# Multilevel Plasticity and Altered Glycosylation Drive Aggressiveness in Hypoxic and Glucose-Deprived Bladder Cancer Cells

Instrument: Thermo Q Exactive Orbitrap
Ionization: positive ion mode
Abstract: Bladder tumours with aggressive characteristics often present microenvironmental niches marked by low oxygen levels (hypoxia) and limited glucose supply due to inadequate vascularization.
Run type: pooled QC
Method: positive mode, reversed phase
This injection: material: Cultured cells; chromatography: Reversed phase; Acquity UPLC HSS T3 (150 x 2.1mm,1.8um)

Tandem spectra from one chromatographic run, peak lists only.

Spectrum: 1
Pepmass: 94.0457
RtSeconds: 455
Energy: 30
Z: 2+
mz: [50.517,58.999,59.522,62.025,71.030,71.530,72.029,80.035,82.014,82.538,100.025]
ab: [2,2,8,13,100,14,3,10,5,5,4]

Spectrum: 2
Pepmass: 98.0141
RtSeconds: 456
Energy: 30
mz: [56.943,56.966,57.046,63.978,65.993,71.941,72.938,74.998,78.000,81.071,87.005,87.893,90.949,96.010]
ab: [3,100,4,2,5,6,18,22,14,4,58,2,3,3]

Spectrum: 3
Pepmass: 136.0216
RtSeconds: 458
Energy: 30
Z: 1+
mz: [109.011,136.022]
ab: [1,100]

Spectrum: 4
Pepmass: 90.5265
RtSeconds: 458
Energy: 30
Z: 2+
mz: [56.966,58.506,61.675,65.039,67.511,70.401,72.082,73.049,79.019,88.024,94.956,96.385,97.547,107.878,111.900,115.048,123.090,126.346]
ab: [100,4,2,5,6,2,27,34,13,3,3,3,3,2,2,3,3,3]

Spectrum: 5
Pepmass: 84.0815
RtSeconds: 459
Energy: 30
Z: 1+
mz: [51.975,59.355,61.328,71.953]
ab: [58,74,71,100]

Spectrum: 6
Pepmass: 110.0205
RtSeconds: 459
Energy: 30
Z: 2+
mz: [65.993,71.941,72.938,74.998,77.501,78.000,79.019,86.506,87.005,87.506,88.005,96.010,98.513,112.967,113.964,114.966,130.978,131.975]
ab: [3,6,6,9,11,23,3,41,100,5,3,4,4,32,76,2,3,21]

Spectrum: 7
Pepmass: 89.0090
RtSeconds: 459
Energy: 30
mz: [72.045]
ab: [100]

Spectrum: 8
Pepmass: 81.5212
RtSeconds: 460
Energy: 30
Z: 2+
mz: [52.023,53.039,56.966,63.007,64.987,65.994,66.316,70.158,71.030,74.412,75.544,79.055,99.693]
ab: [4,4,29,34,5,100,3,3,4,4,4,30,4]

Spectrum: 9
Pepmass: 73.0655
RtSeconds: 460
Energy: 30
mz: [53.003,54.883,55.055,59.037,73.066]
ab: [6,3,4,4,100]

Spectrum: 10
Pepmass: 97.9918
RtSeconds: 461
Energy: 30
mz: [56.966,57.046,71.941,72.938,72.946,73.992,74.998,77.999,81.962,84.003,87.005,94.973,96.010]
ab: [100,4,17,17,3,2,23,13,3,3,56,3,3]

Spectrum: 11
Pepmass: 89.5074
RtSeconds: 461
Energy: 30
mz: [72.045,72.081,73.049]
ab: [100,3,4]

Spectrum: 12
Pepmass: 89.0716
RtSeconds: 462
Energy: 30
mz: [72.045,89.072]
ab: [100,7]

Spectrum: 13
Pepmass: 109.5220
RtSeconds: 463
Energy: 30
mz: [65.993,67.055,71.941,72.938,74.998,77.999,84.004,86.007,87.005,96.010]
ab: [3,2,8,5,13,21,2,4,100,4]

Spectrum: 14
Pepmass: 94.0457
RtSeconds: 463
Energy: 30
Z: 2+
mz: [50.517,58.999,59.522,62.025,71.030,71.530,72.029,80.035,82.015,82.538,100.025]
ab: [2,3,9,14,100,14,5,10,4,5,4]

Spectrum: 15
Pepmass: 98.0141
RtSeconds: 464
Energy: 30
mz: [53.052,56.966,57.046,65.993,71.941,72.938,74.998,78.000,81.071,84.003,87.005]
ab: [2,100,4,6,17,15,32,14,5,5,70]

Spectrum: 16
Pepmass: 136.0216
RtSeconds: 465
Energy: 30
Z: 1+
mz: [109.011,136.022]
ab: [1,100]

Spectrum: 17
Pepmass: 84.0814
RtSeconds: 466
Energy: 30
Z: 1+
mz: [50.573,52.444,67.966]
ab: [78,79,100]

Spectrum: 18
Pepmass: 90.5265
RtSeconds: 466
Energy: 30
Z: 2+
mz: [56.966,58.506,65.039,65.201,67.511,70.013,72.082,73.048,76.516,79.019,88.024,102.034,117.670,145.548,165.089,165.143,166.624,179.617]
ab: [100,11,5,3,13,3,23,31,2,11,3,3,2,3,4,3,2,3]

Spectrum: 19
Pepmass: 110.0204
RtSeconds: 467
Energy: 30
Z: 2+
mz: [65.993,71.941,72.938,74.998,77.501,77.999,86.506,87.005,87.506,88.005,95.511,96.010,98.014,98.512,112.967,113.964,130.978,131.974]
ab: [2,8,5,15,12,23,48,100,7,2,3,4,3,4,41,73,4,21]

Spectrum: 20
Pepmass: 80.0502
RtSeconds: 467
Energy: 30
mz: [53.003,53.040,61.011,62.015,62.019,63.007,63.999,64.998,65.002,65.994,80.050]
ab: [1,3,5,1,1,1,17,1,2,2,100]

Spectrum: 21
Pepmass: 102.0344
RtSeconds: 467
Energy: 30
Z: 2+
mz: [56.966,58.066,58.505,61.008,67.511,70.013,72.082,74.061,74.097,79.019,88.024,165.087]
ab: [100,12,11,3,14,20,6,8,38,38,9,2]

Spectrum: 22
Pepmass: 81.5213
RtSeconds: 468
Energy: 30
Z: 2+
mz: [52.084,53.040,56.827,56.966,63.007,64.015,65.994,67.511,67.814,72.546,79.055,90.409,126.368]
ab: [4,4,3,30,28,5,100,5,3,4,25,4,5]

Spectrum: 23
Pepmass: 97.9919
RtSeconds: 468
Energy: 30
mz: [55.055,56.966,57.046,71.941,72.012,72.938,74.998,78.000,87.005]
ab: [3,100,4,18,2,11,25,13,53]

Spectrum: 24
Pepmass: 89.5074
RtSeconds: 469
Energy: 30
mz: [72.045,72.082,73.049]
ab: [100,3,5]

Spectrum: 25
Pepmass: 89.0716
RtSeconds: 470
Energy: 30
mz: [72.045,89.072]
ab: [100,7]

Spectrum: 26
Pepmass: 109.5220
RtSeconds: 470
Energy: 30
mz: [65.993,67.055,71.941,72.938,74.998,77.999,84.004,86.007,87.005,96.010,98.014]
ab: [4,3,8,5,16,22,3,4,100,4,2]

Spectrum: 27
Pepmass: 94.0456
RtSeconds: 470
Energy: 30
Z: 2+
mz: [50.517,58.999,59.522,62.025,71.030,71.530,72.029,80.035,82.015,82.538,100.025]
ab: [3,3,11,15,100,14,4,9,6,5,5]

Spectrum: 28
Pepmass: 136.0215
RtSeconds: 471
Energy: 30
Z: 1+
mz: [109.011,136.022]
ab: [1,100]

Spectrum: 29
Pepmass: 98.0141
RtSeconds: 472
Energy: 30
mz: [56.966,57.046,65.993,71.941,72.938,74.998,81.071,84.004,87.005]
ab: [100,4,8,16,7,25,7,4,40]

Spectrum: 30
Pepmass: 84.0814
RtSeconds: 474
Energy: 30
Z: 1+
mz: [56.966,65.989,77.972,84.081]
ab: [61,64,71,100]

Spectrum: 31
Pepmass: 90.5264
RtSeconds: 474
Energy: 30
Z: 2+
mz: [56.966,58.505,65.040,67.511,70.066,72.045,72.082,73.049,76.515,79.019,88.149,104.138,111.099,165.035,165.088,175.864]
ab: [100,4,4,18,2,2,21,27,2,5,2,2,2,2,3,2]

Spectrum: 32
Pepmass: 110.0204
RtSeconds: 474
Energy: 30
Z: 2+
mz: [65.993,71.941,72.938,74.998,77.501,78.000,84.003,86.506,87.005,87.506,88.005,96.010,98.014,98.513,112.967,113.964,130.977,131.974]
ab: [4,9,6,13,14,21,3,57,100,6,3,5,3,4,47,68,6,18]

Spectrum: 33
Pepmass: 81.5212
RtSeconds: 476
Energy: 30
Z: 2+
mz: [50.565,53.039,56.966,63.007,65.994,74.144,74.642,79.055,96.897,126.742,147.200]
ab: [5,5,40,25,100,5,5,58,5,5,6]

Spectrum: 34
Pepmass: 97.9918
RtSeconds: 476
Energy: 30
mz: [56.966,57.045,71.941,72.938,74.999,78.000,87.005]
ab: [100,4,14,6,24,4,47]

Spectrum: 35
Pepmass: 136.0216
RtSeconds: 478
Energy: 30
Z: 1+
mz: [109.011,136.022]
ab: [1,100]

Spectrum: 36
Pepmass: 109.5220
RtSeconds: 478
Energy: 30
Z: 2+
mz: [65.993,71.941,72.938,74.998,77.501,77.999,84.004,86.007,86.506,87.005,95.511,96.010,98.513,111.969,112.967,113.964,130.978,131.974]
ab: [7,10,5,21,19,20,4,6,76,100,3,3,4,3,63,65,5,17]

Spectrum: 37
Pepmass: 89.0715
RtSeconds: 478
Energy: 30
mz: [72.045,89.072]
ab: [100,8]

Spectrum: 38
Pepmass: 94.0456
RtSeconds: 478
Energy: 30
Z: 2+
mz: [50.517,58.999,59.522,62.025,62.525,71.030,71.530,72.029,80.035,82.015,82.538,100.025]
ab: [2,3,9,15,2,100,13,4,13,6,5,5]

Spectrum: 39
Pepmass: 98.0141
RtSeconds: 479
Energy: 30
mz: [56.966,57.046,71.941,72.938,74.070,74.998,78.000,87.005]
ab: [100,7,19,3,3,20,5,39]

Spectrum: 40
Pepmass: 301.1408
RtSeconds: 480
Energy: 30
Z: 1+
mz: [67.975,75.905,84.908,84.960,86.097,125.001,165.078,165.132,245.944,301.143]
ab: [39,51,42,100,60,54,91,51,51,78]

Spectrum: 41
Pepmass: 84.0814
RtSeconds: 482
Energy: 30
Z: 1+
mz: [55.055,56.966,60.920,71.953,73.887,84.082]
ab: [75,64,72,69,67,100]

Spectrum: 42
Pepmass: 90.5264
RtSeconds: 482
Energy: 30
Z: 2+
mz: [53.658,56.966,58.506,60.310,65.039,67.511,72.045,72.082,73.042,73.048,76.516,79.019,85.601,92.619,110.264,147.408]
ab: [2,100,3,2,3,12,3,23,4,28,4,11,2,4,3,3]

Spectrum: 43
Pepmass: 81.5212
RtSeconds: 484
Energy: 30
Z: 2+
mz: [53.039,56.966,62.335,63.007,64.015,64.590,65.994,79.055,88.484,103.898,119.272,146.004,149.017,156.899]
ab: [8,42,5,30,7,6,100,43,7,5,6,6,6,6]

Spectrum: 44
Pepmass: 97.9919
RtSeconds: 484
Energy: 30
mz: [56.966,57.046,71.941,72.938,74.998,84.004,87.005]
ab: [100,6,9,5,27,4,30]

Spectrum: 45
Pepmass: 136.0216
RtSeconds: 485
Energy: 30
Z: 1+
mz: [109.011,136.022]
ab: [3,100]

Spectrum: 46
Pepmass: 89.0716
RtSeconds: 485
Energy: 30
mz: [72.045,89.072]
ab: [100,7]

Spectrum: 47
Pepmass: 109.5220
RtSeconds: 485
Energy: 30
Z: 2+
mz: [65.993,67.055,71.941,72.938,74.998,77.501,77.999,86.007,86.506,87.005,95.511,96.010,98.014,98.513,112.967,113.964,130.977,131.974]
ab: [6,4,12,4,21,24,20,5,100,92,4,4,3,4,75,67,7,18]

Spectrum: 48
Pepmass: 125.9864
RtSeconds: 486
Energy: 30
mz: [56.966,71.953,84.960]
ab: [3,5,100]

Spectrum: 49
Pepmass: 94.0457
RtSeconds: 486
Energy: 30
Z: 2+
mz: [58.999,59.522,62.025,71.030,71.530,72.029,80.035,82.015,82.538,100.025]
ab: [3,9,10,100,13,4,9,6,5,4]

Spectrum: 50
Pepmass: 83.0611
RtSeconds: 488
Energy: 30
mz: [55.055,71.030,72.029,79.976,83.061]
ab: [63,100,10,11,42]

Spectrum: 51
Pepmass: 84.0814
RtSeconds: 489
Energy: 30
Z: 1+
mz: [53.003,84.081]
ab: [70,100]

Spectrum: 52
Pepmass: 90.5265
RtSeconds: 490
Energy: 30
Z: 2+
mz: [52.145,56.966,58.505,59.486,67.511,70.014,72.045,72.081,73.049,74.049,76.516,79.019,84.006,88.024,153.298,165.085,177.746]
ab: [2,100,4,2,7,5,7,29,29,4,6,6,3,3,3,5,3]

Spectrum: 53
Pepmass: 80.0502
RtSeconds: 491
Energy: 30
mz: [53.039,61.012,62.015,63.999,64.998,65.002,65.994,80.050]
ab: [2,4,1,12,1,1,2,100]

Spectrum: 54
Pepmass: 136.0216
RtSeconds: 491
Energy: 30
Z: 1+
mz: [109.011,136.022]
ab: [2,100]

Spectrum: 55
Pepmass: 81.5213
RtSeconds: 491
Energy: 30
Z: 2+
mz: [53.003,55.998,56.966,63.007,64.015,64.987,65.994,67.511,68.067,69.689,71.030,79.055]
ab: [6,7,39,38,7,7,100,7,8,6,7,60]

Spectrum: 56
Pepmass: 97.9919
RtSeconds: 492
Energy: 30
mz: [55.946,56.966,57.046,71.941,74.998,87.005]
ab: [3,100,4,17,18,27]

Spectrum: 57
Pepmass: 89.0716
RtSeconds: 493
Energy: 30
mz: [72.045,89.072]
ab: [100,6]

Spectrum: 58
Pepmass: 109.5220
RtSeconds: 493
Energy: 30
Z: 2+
mz: [65.993,67.055,71.941,74.998,77.501,77.999,84.004,86.506,87.005,95.512,96.010,98.014,98.513,112.967,113.964,130.977,131.974]
ab: [4,7,13,23,24,14,5,100,80,3,4,4,4,80,48,6,16]

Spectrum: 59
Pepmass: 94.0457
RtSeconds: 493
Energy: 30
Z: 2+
mz: [59.522,62.025,62.525,71.030,71.530,72.029,80.035,82.014,82.538,100.025]
ab: [8,13,2,100,14,6,9,6,3,5]

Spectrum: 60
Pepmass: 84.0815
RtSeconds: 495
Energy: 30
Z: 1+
mz: [53.187,54.501,56.047,71.953,84.082]
ab: [50,43,44,92,100]

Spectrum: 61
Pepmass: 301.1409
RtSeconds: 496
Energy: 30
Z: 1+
mz: [84.960,104.108,114.057,165.069,184.075,272.210,289.198]
ab: [72,75,50,100,67,69,61]

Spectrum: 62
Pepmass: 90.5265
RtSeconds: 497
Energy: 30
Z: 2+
mz: [56.966,58.506,61.531,61.700,65.039,67.511,69.257,70.659,72.045,72.082,73.048,76.322,76.516,79.019,101.263,104.207,165.079,167.347]
ab: [100,4,3,4,6,8,4,4,4,33,57,4,5,7,4,4,7,4]

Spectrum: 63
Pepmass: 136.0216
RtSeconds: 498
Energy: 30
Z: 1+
mz: [109.011,136.022]
ab: [2,100]

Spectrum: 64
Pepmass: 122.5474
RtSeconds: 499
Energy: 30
mz: [56.966,61.008,70.013,79.019,82.015,88.024,100.025,107.073]
ab: [42,4,37,100,2,32,3,2]

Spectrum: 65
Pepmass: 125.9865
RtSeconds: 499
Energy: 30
mz: [56.966,71.953,84.960]
ab: [3,5,100]

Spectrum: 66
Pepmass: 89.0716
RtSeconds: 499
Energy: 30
mz: [72.045,89.072]
ab: [100,7]

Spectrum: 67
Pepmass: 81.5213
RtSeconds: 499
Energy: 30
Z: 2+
mz: [50.600,56.966,62.301,63.007,65.994,70.248,79.055,87.470,90.619,94.301,98.501,101.159,119.632,122.040,148.201]
ab: [6,35,7,43,100,6,43,7,6,7,8,7,8,8,8]

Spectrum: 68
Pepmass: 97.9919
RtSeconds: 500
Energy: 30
mz: [55.946,56.966,57.046,71.941,74.998,79.055,87.005]
ab: [4,100,6,18,17,7,16]

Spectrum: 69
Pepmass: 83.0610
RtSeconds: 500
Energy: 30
mz: [52.033,55.055,69.028,71.030,83.061]
ab: [12,100,13,97,66]

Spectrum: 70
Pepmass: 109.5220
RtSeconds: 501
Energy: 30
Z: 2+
mz: [65.993,67.055,71.941,74.998,77.501,78.000,84.004,86.007,86.506,87.005,95.511,98.014,112.967,113.964,130.978,131.975]
ab: [5,8,14,25,23,9,4,4,100,58,3,4,85,35,8,10]

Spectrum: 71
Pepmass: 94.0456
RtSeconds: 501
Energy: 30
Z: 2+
mz: [50.517,59.522,62.025,71.030,71.530,72.029,80.035,80.536,82.014,82.538,100.025]
ab: [3,7,13,100,15,3,10,2,5,5,4]

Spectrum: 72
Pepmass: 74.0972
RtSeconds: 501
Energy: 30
mz: [73.066,74.061,74.097]
ab: [1,100,82]

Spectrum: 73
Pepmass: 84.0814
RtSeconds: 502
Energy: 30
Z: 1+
mz: [50.125,51.103,53.866,54.544,56.059,56.582,61.261,70.845,74.468,78.412,84.082]
ab: [68,70,75,69,79,69,84,79,71,81,100]

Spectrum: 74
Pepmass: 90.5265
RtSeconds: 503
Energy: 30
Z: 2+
mz: [53.950,56.966,58.506,67.511,72.045,72.082,73.049,76.516,79.019,88.024,92.615,92.621,93.648,132.679,155.132,165.076,165.130,175.084]
ab: [3,100,6,7,4,39,49,5,6,6,4,18,4,4,3,7,4,4]
